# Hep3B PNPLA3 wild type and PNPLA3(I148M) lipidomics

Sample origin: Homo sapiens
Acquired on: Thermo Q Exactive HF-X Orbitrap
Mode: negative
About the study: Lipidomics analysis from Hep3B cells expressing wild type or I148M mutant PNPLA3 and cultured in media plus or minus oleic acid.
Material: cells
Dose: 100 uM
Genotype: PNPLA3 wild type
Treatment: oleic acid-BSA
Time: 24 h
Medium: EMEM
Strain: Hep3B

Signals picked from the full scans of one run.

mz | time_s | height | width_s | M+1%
297.059 | 1294 | 5.1e4 | 27 | -
248.713 | 1294 | 4.5e4 | 11 | -
250.109 | 1295 | 1.0e5 | 15 | -
247.820 | 1295 | 9.7e4 | 16 | -
348.954 | 1295 | 8.8e4 | 28 | -
285.032 | 1295 | 4.9e4 | 8 | -
273.980 | 1295 | 4.8e4 | 8 | -
371.901 | 1295 | 4.5e4 | 35 | -
286.027 | 1296 | 2.0e5 | 29 | -
464.955 | 1296 | 5.1e4 | 12 | -
231.985 | 1296 | 5.1e4 | 18 | -
357.011 | 1296 | 5.1e4 | 14 | -
430.928 | 1296 | 5.0e4 | 17 | -
536.884 | 1297 | 2.4e5 | 9 | -
204.970 | 1297 | 2.1e5 | 12 | -
400.909 | 1297 | 1.6e5 | 16 | -
556.502 | 1297 | 1.3e5 | 28 | -
584.533 | 1297 | 9.5e4 | 29 | -
541.483 | 1297 | 8.3e4 | 24 | -
317.951 | 1297 | 7.8e4 | 33 | -
265.951 | 1297 | 5.0e4 | 20 | -
723.686 | 1297 | 4.6e4 | 8 | -
298.957 | 1297 | 4.4e4 | 15 | -
527.467 | 1298 | 3.4e5 | 29 | -
499.436 | 1298 | 2.6e5 | 29 | 32
249.031 | 1298 | 2.2e5 | 30 | -
306.919 | 1298 | 2.0e5 | 17 | -
639.594 | 1298 | 1.2e5 | 28 | -
485.165 | 1298 | 9.0e4 | 30 | -
333.938 | 1298 | 8.7e4 | 11 | -
513.452 | 1298 | 8.6e4 | 25 | 42
248.928 | 1298 | 7.6e4 | 17 | -
695.655 | 1298 | 6.3e4 | 22 | 48
469.913 | 1298 | 4.7e4 | 5 | -
229.905 | 1298 | 4.7e4 | 32 | -
239.129 | 1298 | 4.3e4 | 8 | -
274.977 | 1299 | 2.0e5 | 8 | -
588.897 | 1299 | 1.6e5 | 8 | -
436.949 | 1299 | 9.9e4 | 37 | -
430.069 | 1299 | 8.7e4 | 27 | -
